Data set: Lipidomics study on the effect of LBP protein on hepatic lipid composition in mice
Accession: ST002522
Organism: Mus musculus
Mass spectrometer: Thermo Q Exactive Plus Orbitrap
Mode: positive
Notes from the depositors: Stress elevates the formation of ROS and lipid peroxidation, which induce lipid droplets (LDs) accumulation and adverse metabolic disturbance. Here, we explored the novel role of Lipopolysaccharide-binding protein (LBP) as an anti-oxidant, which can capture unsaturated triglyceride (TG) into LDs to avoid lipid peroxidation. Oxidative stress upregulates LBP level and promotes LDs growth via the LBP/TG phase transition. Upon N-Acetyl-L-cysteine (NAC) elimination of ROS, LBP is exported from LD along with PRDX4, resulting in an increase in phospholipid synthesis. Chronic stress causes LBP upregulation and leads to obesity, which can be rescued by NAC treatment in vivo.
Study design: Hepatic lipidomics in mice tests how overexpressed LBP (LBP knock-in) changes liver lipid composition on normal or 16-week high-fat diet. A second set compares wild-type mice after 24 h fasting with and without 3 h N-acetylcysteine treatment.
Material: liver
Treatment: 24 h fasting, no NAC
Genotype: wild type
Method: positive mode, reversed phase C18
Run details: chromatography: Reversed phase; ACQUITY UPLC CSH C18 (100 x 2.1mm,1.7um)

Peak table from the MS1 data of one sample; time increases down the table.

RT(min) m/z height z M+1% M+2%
15.07 942.7521 5.1e8 1 67 24
15.07 1467.0028 1.7e8 1 91 43
15.07 599.5027 8.5e7 1 43 -
15.07 970.7823 4.2e7 1 69 25
15.07 1449.9767 3.9e7 1 95 45
15.11 1020.7998 2.2e7 1 71 30
15.13 892.7368 6.5e8 1 64 22
15.13 992.7683 2.6e8 1 71 28
15.13 976.8318 1.8e7 1 69 22
15.13 938.7762 1.5e7 1 59 -
15.14 764.6748 9.5e7 1 52 14
15.16 888.7637 1.9e7 1 61 -
15.16 533.5257 1.5e7 1 38 -
15.18 866.7214 3.3e8 1 61 -
15.20 1493.0184 2.5e7 1 90 49
15.22 916.7371 1.3e8 1 65 -
15.24 880.7375 2.2e7 1 62 23
15.26 816.7060 3.7e8 1 59 18
15.26 890.7221 1.2e8 1 60 -
15.27 790.6906 1.4e8 1 52 16
15.27 845.7364 2.5e7 1 31 11
15.27 930.7528 1.7e7 1 72 29
15.33 918.7525 1.1e9 1 65 22
15.33 840.7059 1.3e8 1 62 -
15.33 1002.8476 2.6e7 1 73 27
15.33 988.8328 1.9e7 1 64 28
15.33 923.7073 1.7e7 1 64 26
15.35 994.7844 9.3e7 1 81 54
15.36 968.7681 5.3e8 1 69 25
15.38 842.7213 3.4e8 1 60 19
15.38 890.7784 1.9e7 1 59 -
15.42 942.7523 2.1e8 1 66 -
15.43 868.7372 1.4e9 1 61 20
15.43 892.7371 3.8e8 1 63 -
15.43 952.8300 2.4e7 1 66 30
15.43 938.8162 2.1e7 1 60 19
15.43 217.1808 1.5e7 - - -
15.45 1469.0184 5.7e7 1 92 45
15.45 886.7478 5.3e7 1 60 27
15.47 912.7614 3.2e7 1 67 -
15.49 894.7525 2.1e9 1 63 22
15.49 978.8471 2.8e7 1 67 -
15.49 223.6849 2.2e7 - - -
15.49 964.8322 2.1e7 1 66 -
15.52 944.7680 2.0e9 1 68 24
15.52 932.7680 1.7e7 1 66 31
15.54 972.7954 6.3e7 1 65 24
15.54 830.7219 2.6e7 1 64 -
15.54 236.1887 2.5e7 2 26 -
15.54 1028.8625 2.0e7 1 78 -
15.54 236.4394 1.7e7 - - -
15.54 1014.8479 1.7e7 1 74 26
15.60 968.7680 6.7e8 1 69 -
15.62 868.7371 1.1e9 1 61 20
15.62 994.7845 9.1e7 1 74 -
15.62 952.8293 1.8e7 1 60 -
15.62 217.1812 1.5e7 2 20 -
15.65 842.7214 4.2e8 1 61 -
15.67 882.7527 1.0e8 1 61 23
15.67 766.6906 2.6e7 1 46 13
15.69 856.7369 4.8e7 1 61 20
15.70 906.7527 1.1e8 1 67 23
15.72 946.7822 6.4e8 1 68 33
15.72 792.7058 2.4e8 1 54 13
15.72 932.7675 3.5e7 1 71 34
15.72 925.7228 2.1e7 1 66 20
15.74 920.7678 3.0e9 1 66 23
15.74 818.7213 3.5e8 1 56 17
15.74 230.1886 3.4e7 2 22 -
15.74 230.4393 2.2e7 - - -
15.74 990.8481 2.1e7 1 74 27
15.74 1004.8629 2.1e7 1 81 40
15.74 230.1959 1.8e7 2 24 -
15.76 996.7997 6.0e7 1 65 31
15.79 944.7676 5.3e8 1 67 -
15.79 970.7838 2.9e8 1 69 -
15.81 844.7369 1.1e9 1 59 19
15.81 211.1812 1.4e7 2 21 -
15.83 217.6850 3.4e7 2 20 -
15.83 217.9358 2.1e7 - - -
15.83 940.8312 1.8e7 1 64 -
15.83 875.7074 1.4e7 1 61 -
15.84 870.7528 2.8e9 1 62 20
15.84 573.4864 2.9e7 1 41 -
15.84 954.8458 2.2e7 1 66 -
15.84 217.6917 1.5e7 - - -
15.88 896.7682 4.7e9 1 62 21
15.88 924.7984 6.2e7 - - -
15.88 599.5030 5.9e7 1 49 -
15.88 224.1884 4.8e7 2 20 -
15.88 224.1956 3.2e7 - - -
15.88 980.8623 3.2e7 1 57 27
15.88 224.4392 3.0e7 - - -
15.88 966.8466 2.4e7 1 44 -
15.88 879.7411 2.0e7 1 47 19
15.88 224.4463 2.0e7 - - -
15.88 901.7234 1.5e7 1 65 -
15.95 920.7682 3.1e9 1 67 -
15.95 946.7831 1.1e9 1 66 -
15.95 230.1885 3.4e7 - - -
15.95 230.1958 2.4e7 - - -
15.95 230.4392 2.2e7 - - -
15.95 1004.8627 2.1e7 1 58 -
15.95 990.8481 1.7e7 1 63 -
15.95 230.4465 1.5e7 - - -
15.99 832.7372 2.6e7 1 72 24
15.99 870.8522 1.9e7 - - -
16.04 858.7526 3.9e8 1 59 19
16.07 884.7680 3.2e8 1 63 23
16.07 844.7369 2.2e8 - - -
16.08 948.7975 6.2e8 1 66 28
16.08 976.8247 2.1e7 1 49 -
16.10 908.7679 4.8e7 1 64 -
16.10 230.6998 1.5e7 2 18 -
16.10 1006.8790 1.5e7 1 76 32
16.12 922.7833 2.6e9 1 66 24
16.12 224.1889 3.9e7 - - -
16.12 896.8500 3.2e7 - - -
16.12 230.6925 3.0e7 2 22 -
16.12 896.8722 2.8e7 1 58 -
16.12 224.4396 2.3e7 - - -
16.12 230.9432 1.9e7 - - -
16.12 224.1959 1.7e7 - - -
16.13 972.7995 8.3e7 1 72 -
16.13 952.8230 1.6e7 1 36 -
16.13 896.6867 1.5e7 - - -
16.15 794.7218 4.9e7 1 47 -
16.15 934.7834 4.4e7 1 62 26
16.15 998.8155 4.2e7 1 77 23
16.15 910.7820 2.1e7 - - -
16.17 820.7374 6.0e8 1 57 16
16.17 974.8131 6.4e7 1 58 -
16.19 846.7531 3.0e9 1 59 18
16.19 573.4865 3.8e7 - - -
16.19 211.6852 3.6e7 - - -
16.19 1701.4887 2.3e7 1 134 71
16.19 549.4868 2.2e7 - - -
16.19 211.9359 2.1e7 - - -
16.19 211.6915 1.7e7 - - -
16.19 930.8460 1.7e7 1 67 -
16.23 872.7686 5.6e9 1 61 19
16.23 218.1889 6.6e7 2 18 -
16.23 218.4395 3.9e7 - - -
16.24 575.5022 6.5e7 1 43 -
16.24 218.1956 3.3e7 2 18 -
16.24 1727.5039 3.1e7 1 127 78
16.24 855.7418 2.0e7 1 75 31
16.24 218.4464 1.9e7 - - -
16.26 599.5029 4.8e7 1 37 -
16.26 956.8620 4.8e7 1 59 26
16.26 601.5188 3.1e7 1 38 -
16.26 942.8470 2.3e7 1 70 -
16.26 1753.5166 1.9e7 1 131 85
16.26 224.6995 1.6e7 - - -
16.27 898.7832 2.6e9 1 62 -
16.27 872.8470 5.2e7 1 51 -
16.27 982.8788 2.0e7 1 79 -
16.27 224.9432 1.8e7 - - -
16.27 899.8682 1.5e7 - - -
16.31 922.7834 2.0e9 1 66 -
16.31 896.7685 6.1e8 1 64 -
16.31 948.7991 3.4e8 1 70 -
16.31 230.6925 2.2e7 - - -
16.31 230.9432 1.5e7 - - -
16.33 910.7832 2.8e7 1 72 -
16.36 974.8150 4.0e7 1 66 -
16.40 860.7688 5.2e8 1 60 20
16.40 834.7532 9.8e7 1 57 19
16.42 950.8142 7.5e8 1 64 25
16.42 978.8394 2.5e7 1 50 -
16.44 924.7988 2.0e9 1 66 24
16.44 886.7841 3.7e8 1 64 22
16.44 231.1964 2.4e7 2 23 -
16.44 1000.8318 1.7e7 1 73 -
16.44 231.4472 1.5e7 - - -
16.46 912.7993 6.5e7 1 66 40
16.46 898.8888 1.6e7 - - -
16.47 224.6926 3.1e7 - - -
16.49 976.8305 7.4e7 1 69 -
16.49 936.7991 3.8e7 1 68 -
16.52 848.7685 1.6e9 1 60 19
16.52 822.7530 3.3e8 1 58 -
16.52 1679.5035 2.0e7 1 106 60
16.52 212.1888 1.7e7 - - -
16.54 1705.5197 3.4e7 1 124 64
16.54 944.8613 2.8e7 1 55 -
16.54 932.8602 1.5e7 1 71 -
16.56 575.5020 6.7e7 1 41 -
16.56 218.9433 3.1e7 - - -
16.58 874.7841 5.1e9 1 60 19
16.58 601.5185 7.5e7 1 44 -
16.58 1731.5344 5.9e7 1 120 71
16.58 218.6925 5.3e7 2 20 -
16.58 577.5181 4.1e7 1 42 10
16.58 218.6993 3.5e7 2 18 -
16.58 218.9500 2.1e7 - - -
16.59 958.8787 4.4e7 1 66 -
16.61 1757.5527 2.0e7 1 143 81
16.62 900.7990 2.3e9 1 63 22
16.62 603.5331 1.8e7 1 47 -
16.62 225.2033 1.6e7 - - -
16.63 225.1961 2.3e7 - - -
16.63 225.4469 1.4e7 - - -
16.64 912.8005 2.0e7 - - -
16.66 950.8148 1.7e8 1 66 -
16.66 976.8298 2.7e7 1 72 -
16.68 924.7991 2.4e8 1 68 -
16.68 879.7413 1.6e7 1 47 -
16.71 926.8143 1.1e9 1 66 24
16.71 952.8303 4.1e8 1 68 26
16.71 836.7690 7.3e7 1 57 16
16.73 862.7846 3.2e8 1 59 20
16.75 888.7993 8.5e8 1 65 21
16.75 914.8152 1.6e8 1 65 34
16.77 978.8469 5.7e7 1 69 34
16.82 872.7691 1.5e8 1 61 -
16.82 896.7680 4.5e7 1 62 -
16.82 922.7822 3.3e7 1 61 -
16.82 870.7540 2.5e7 - - -
16.82 920.7693 1.9e7 1 76 -
16.85 876.7996 4.4e9 1 61 20
16.85 850.7838 1.0e9 1 60 20
16.85 577.5176 1.5e8 1 40 9
16.85 603.5341 8.2e7 1 46 -
16.85 1735.5655 8.0e7 1 125 74
16.85 1709.5504 5.1e7 1 116 72
16.85 219.1964 4.6e7 2 17 -
16.85 960.8932 3.8e7 1 72 -
16.85 219.2032 3.2e7 2 19 -
16.85 219.4470 2.8e7 - - -
16.85 946.8767 2.4e7 - - -
16.85 551.5025 1.9e7 1 33 -
16.85 219.4539 1.9e7 - - -
16.87 824.7685 5.8e7 1 62 18
16.89 1761.5807 2.5e7 1 116 76
16.91 902.8144 2.2e9 1 64 22
16.91 778.7648 2.1e7 1 57 -
16.91 225.7000 2.1e7 2 21 -
16.91 575.5028 1.7e7 1 40 -
16.91 601.5188 1.5e7 1 44 -
16.91 225.7071 1.5e7 2 17 -
16.92 986.9091 1.6e7 - - -
16.95 928.8302 2.9e8 1 66 -
16.95 978.8459 1.8e7 1 63 -
16.95 947.8800 1.7e7 - - -
16.97 952.8311 3.7e7 1 70 -
16.97 980.8619 2.8e7 1 81 -
17.01 890.8149 3.9e8 1 60 21
17.01 864.8003 1.6e8 1 62 22
17.01 954.8460 1.0e8 1 68 -
17.03 916.8304 1.2e8 1 69 33
17.03 860.8060 1.6e7 1 61 -
17.03 942.8466 1.4e7 1 88 -
17.07 886.8204 1.9e7 1 57 -
17.07 881.7542 1.9e7 1 60 -
17.09 369.3507 1.8e8 1 30 -
17.09 668.6336 2.8e7 1 52 -
17.09 1319.2316 2.7e7 1 92 45
17.09 849.7718 2.2e7 - - -
17.12 930.8455 4.8e8 1 69 29
17.12 909.7851 1.4e7 1 42 -
17.14 878.8149 1.6e9 1 61 20
17.14 904.8304 1.6e9 1 64 23
17.14 956.8615 5.6e7 1 80 -
17.14 605.5498 4.1e7 1 41 8
17.14 1765.6128 2.3e7 1 129 70
17.14 988.9248 2.3e7 1 74 27
17.14 1739.5962 2.2e7 1 95 62
17.14 974.9095 1.9e7 1 73 24
17.14 226.2041 1.6e7 2 21 -
17.15 852.7994 1.6e8 1 62 16
17.15 962.9077 2.7e7 1 62 28
17.15 948.8921 2.3e7 1 66 19
17.15 579.5334 2.1e7 1 42 -
17.15 219.7004 1.6e7 2 20 -
17.19 780.7788 2.2e7 1 56 -
17.19 982.8769 1.5e7 1 65 -
17.23 874.7834 2.4e8 - - -
17.23 870.7534 3.5e7 - - -
17.23 758.5674 2.9e7 - - -
17.23 921.7714 2.0e7 - - -
17.23 782.5674 1.9e7 - - -
17.23 806.5672 1.8e7 1 48 27
17.23 894.7524 1.4e7 1 58 -
17.26 918.8455 5.9e7 1 71 29
17.26 944.8610 1.7e7 1 72 -
17.28 892.8298 6.0e7 1 64 21
17.28 836.8046 3.5e7 1 62 19
17.30 862.8210 4.1e7 1 68 20
17.30 888.8361 2.8e7 1 65 24
17.38 932.8607 1.8e8 1 65 27
17.38 958.8767 7.1e7 1 67 -
17.38 984.8927 2.9e7 1 74 34
17.40 906.8450 2.8e8 1 63 24
17.40 880.8276 1.7e8 1 58 19
17.51 864.8370 4.9e7 1 62 21
17.51 916.8676 3.1e7 1 69 26
17.54 890.8520 3.8e7 1 68 23
17.54 838.8207 1.8e7 1 61 18
17.58 986.9094 1.9e7 1 63 29
17.60 960.8931 3.2e7 1 66 -
17.60 934.8772 2.5e7 1 64 28
17.62 908.8608 4.9e7 1 63 20
17.64 872.7692 1.9e8 1 60 -
17.64 898.7830 1.1e8 1 62 -
17.64 900.7982 9.9e7 - - -
17.64 896.7682 7.1e7 1 60 -
17.64 848.7682 4.6e7 - - -
17.64 922.7830 4.3e7 1 63 -
17.64 870.7541 3.6e7 1 62 -
17.64 920.7682 3.6e7 1 62 -
17.64 924.7978 3.2e7 1 57 -
17.64 846.7532 2.3e7 - - -
17.64 758.5685 2.1e7 1 49 -
17.64 894.7530 1.5e7 1 61 -
17.72 892.8679 3.4e7 1 65 24
17.72 918.8835 2.3e7 1 64 25
17.74 866.8531 1.6e7 1 59 18
17.89 1195.1224 4.4e7 1 99 44
17.89 946.9164 1.6e7 1 60 -
17.91 920.8993 1.8e7 1 66 22
18.08 1263.1836 1.6e8 1 98 49
18.26 1331.2462 1.6e8 1 105 55
18.43 1399.3091 4.5e7 1 110 59
19.12 1525.4137 3.3e7 1 123 72
19.25 1527.4278 1.5e7 1 116 64
19.27 1593.4755 2.7e7 1 128 76
19.27 1501.4129 1.4e7 1 114 67
20.83 874.7830 6.1e7 1 53 -
20.83 872.7689 4.7e7 1 60 -
20.83 900.7984 3.3e7 1 59 -
20.83 898.7831 3.0e7 1 61 -
20.83 876.7970 2.9e7 1 46 23
20.83 902.8132 2.4e7 1 52 -
20.83 896.7677 1.8e7 1 61 -
20.96 758.5683 4.0e7 1 46 -
20.96 806.5681 3.0e7 1 52 23
20.96 782.5681 2.5e7 1 49 30
20.96 760.5824 1.9e7 1 41 11
20.96 786.5991 1.6e7 1 47 22
20.96 810.5990 1.4e7 1 48 18
21.78 806.5685 1.7e7 1 50 16
